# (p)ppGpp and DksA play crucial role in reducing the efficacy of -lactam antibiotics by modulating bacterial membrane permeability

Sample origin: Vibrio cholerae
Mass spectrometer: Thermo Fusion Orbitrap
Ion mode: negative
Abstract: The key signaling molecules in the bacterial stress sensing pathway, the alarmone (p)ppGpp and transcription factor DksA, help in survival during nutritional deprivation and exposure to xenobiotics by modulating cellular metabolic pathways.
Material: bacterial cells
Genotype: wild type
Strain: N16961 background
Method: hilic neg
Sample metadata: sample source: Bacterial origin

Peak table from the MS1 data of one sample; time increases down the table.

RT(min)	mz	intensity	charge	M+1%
19.49	227.983	5.6e3	-	-
19.49	324.982	4.6e3	-	-
19.52	115.040	4.5e4	-	-
19.52	220.971	4.0e4	-	-
19.52	158.912	3.1e4	-	-
19.52	122.036	1.3e4	-	-
19.52	168.980	1.1e4	-	-
19.52	244.961	1.1e4	-	-
19.52	212.989	1.0e4	-	-
19.52	229.002	1.0e4	-	-
19.52	119.025	8.4e3	-	-
19.52	112.040	6.4e3	-	-
19.52	114.936	6.0e3	-	-
19.55	234.150	3.4e4	1	12
19.55	352.213	3.0e4	1	21
19.55	97.041	1.8e4	-	-
19.55	171.068	1.1e4	-	-
19.55	164.072	7.9e3	-	-
19.55	309.280	7.7e3	-	-
19.55	72.009	6.6e3	-	-
19.55	235.122	6.2e3	-	-
19.55	502.724	5.3e3	-	-
19.55	292.192	5.3e3	-	-
19.58	109.041	4.5e4	-	-
19.58	224.166	2.6e4	-	-
19.58	328.169	2.1e4	1	22
19.58	136.051	1.4e4	-	-
19.58	264.961	1.4e4	-	-
19.58	311.296	1.4e4	-	-
19.58	156.001	1.0e4	-	-
19.58	82.030	9.8e3	-	-
19.58	221.155	8.3e3	-	-
19.58	171.874	6.9e3	-	-
19.58	518.874	5.4e3	-	-
19.58	297.280	5.3e3	-	-
19.58	239.060	5.2e3	-	-
19.58	221.971	4.7e3	-	-
19.58	144.045	4.6e3	-	-
19.61	467.244	2.2e4	-	-
19.61	222.968	1.7e4	-	-
19.61	118.041	1.2e4	-	-
19.61	337.312	1.1e4	-	-
19.61	108.020	1.0e4	-	-
19.61	148.051	1.0e4	-	-
19.61	139.051	8.4e3	-	-
19.61	534.848	6.0e3	-	-
19.61	125.899	5.8e3	-	-
19.61	115.051	4.8e3	-	-
19.61	138.067	4.7e3	-	-
19.61	144.057	4.6e3	-	-
19.64	91.030	2.8e4	-	-
19.64	132.057	1.1e4	-	-
19.64	120.057	9.3e3	-	-
19.64	154.947	9.0e3	-	-
19.64	130.041	8.6e3	-	-
19.64	157.052	8.4e3	-	-
19.64	124.051	8.3e3	-	-
19.64	206.155	6.3e3	-	-
19.64	150.067	6.0e3	-	-
19.64	127.051	5.6e3	-	-
19.64	142.041	5.5e3	-	-
19.64	117.928	4.6e3	-	-
19.67	346.928	1.3e4	-	-
19.67	134.036	1.2e4	-	-
19.67	172.063	1.2e4	-	-
19.67	420.965	8.7e3	-	-
19.67	105.046	8.4e3	-	-
19.67	148.026	7.5e3	-	-
19.67	151.051	6.6e3	-	-
19.67	378.886	4.7e3	-	-
19.70	179.038	3.8e4	1	10
19.70	164.021	1.1e4	-	-
19.70	414.359	1.0e4	-	-
19.70	125.900	1.0e4	-	-
19.70	110.036	9.6e3	-	-
19.70	194.906	8.3e3	-	-
19.70	378.892	8.0e3	-	-
19.70	436.871	7.8e3	-	-
19.70	409.311	6.7e3	-	-
19.70	414.850	6.5e3	-	-
19.70	416.848	6.5e3	-	-
19.70	535.343	5.8e3	-	-
19.70	344.931	5.7e3	-	-
19.70	394.905	4.8e3	-	-
19.73	178.062	7.8e3	-	-
19.73	374.986	5.6e3	-	-
19.73	566.769	5.5e3	-	-
19.73	384.884	4.9e3	-	-
19.76	459.327	2.4e4	1	38
19.76	123.902	2.3e4	-	-
19.76	519.348	9.1e3	-	-
19.76	80.917	6.8e3	-	-
19.79	688.493	2.4e4	-	-
19.79	442.908	5.4e3	-	-
19.79	251.148	4.7e3	-	-
19.82	566.704	5.5e3	-	-
19.82	274.854	4.7e3	-	-
19.82	412.826	4.7e3	-	-
19.85	522.779	6.0e3	-	-
19.88	394.859	1.3e4	-	-
19.88	689.496	9.7e3	-	-
19.88	171.068	7.0e3	-	-
19.88	396.839	4.9e3	-	-
19.91	714.508	6.8e3	-	-
19.94	94.980	1.6e4	-	-
19.94	466.813	1.5e4	-	-
19.94	424.802	1.3e4	-	-
19.94	428.792	1.1e4	-	-
19.94	145.052	5.9e3	-	-
19.94	386.724	4.6e3	-	-
19.97	173.957	6.2e3	-	-
19.97	530.793	5.4e3	-	-
19.97	624.746	5.2e3	-	-
19.97	580.681	5.1e3	-	-
19.97	492.772	4.9e3	-	-
19.97	716.524	4.7e3	-	-
20.00	196.994	1.7e4	-	-
20.00	444.823	6.0e3	-	-
20.00	184.994	5.3e3	-	-
20.00	159.992	4.8e3	-	-
20.00	173.004	4.6e3	-	-
20.02	236.919	1.6e4	-	-
20.02	588.751	6.6e3	-	-
20.02	189.089	5.7e3	-	-
20.02	410.826	5.6e3	-	-
20.02	252.979	5.5e3	-	-
20.02	508.728	5.2e3	-	-
20.05	252.893	3.1e4	-	-
20.05	370.815	1.6e4	-	-
20.05	490.774	7.7e3	-	-
20.05	845.659	5.1e3	-	-
20.05	213.150	5.0e3	-	-
20.05	406.745	4.9e3	-	-
20.05	458.716	4.8e3	-	-
20.08	270.859	4.0e4	-	-
20.08	662.477	1.4e4	1	49
20.08	135.895	1.2e4	-	-
20.08	408.771	1.2e4	-	-
20.08	264.843	9.2e3	-	-
20.08	432.815	8.6e3	-	-
20.08	214.871	4.9e3	-	-
20.08	127.076	4.8e3	-	-
20.11	136.892	3.1e4	-	-
20.11	296.882	2.0e4	-	-
20.11	318.864	9.0e3	-	-
20.11	256.882	8.3e3	-	-
20.11	468.792	8.1e3	-	-
20.11	470.790	7.4e3	-	-
20.11	524.772	7.4e3	-	-
20.11	326.111	5.5e3	-	-
20.11	492.837	4.8e3	-	-
20.14	160.949	2.0e4	-	-
20.14	444.766	1.6e4	-	-
20.14	408.828	1.0e4	-	-
20.14	564.707	7.0e3	-	-
20.14	416.841	6.9e3	-	-
20.14	246.872	6.2e3	-	-
20.14	542.725	5.2e3	-	-
20.17	386.781	7.3e3	-	-
20.17	132.900	6.8e3	-	-
20.17	298.881	6.0e3	-	-
20.17	134.944	6.0e3	-	-
20.17	426.801	5.5e3	-	-
20.17	622.750	5.1e3	-	-
20.17	640.720	4.9e3	-	-
20.17	478.680	4.7e3	-	-
20.20	348.786	1.2e4	-	-
20.20	328.823	1.2e4	-	-
20.20	334.896	1.1e4	-	-
20.20	540.746	9.8e3	-	-
20.20	506.805	6.7e3	-	-
20.23	326.825	2.3e4	-	-
20.23	272.856	2.1e4	-	-
20.23	350.870	1.5e4	-	-
20.23	220.887	1.1e4	-	-
20.23	372.813	9.6e3	-	-
20.23	542.743	8.7e3	-	-
20.23	604.725	5.7e3	-	-
20.23	514.818	4.7e3	-	-
20.26	410.769	8.2e3	-	-
20.26	498.735	7.0e3	-	-
20.29	360.312	4.5e4	1	33
20.29	346.297	1.1e4	-	-
20.29	506.748	9.6e3	-	-
20.29	312.849	8.3e3	-	-
20.29	444.748	6.3e3	-	-
20.29	160.968	5.5e3	-	-
20.29	544.741	4.9e3	-	-
20.32	346.789	2.5e4	-	-
20.32	212.874	1.4e4	-	-
20.32	238.859	8.5e3	-	-
20.32	460.797	7.7e3	-	-
20.32	466.729	6.7e3	-	-
20.32	372.794	5.6e3	-	-
20.32	504.722	4.6e3	-	-
20.35	482.761	7.0e3	-	-
20.35	582.678	6.6e3	-	-
20.35	336.837	5.6e3	-	-
20.35	336.888	5.0e3	-	-
20.35	108.021	4.9e3	-	-
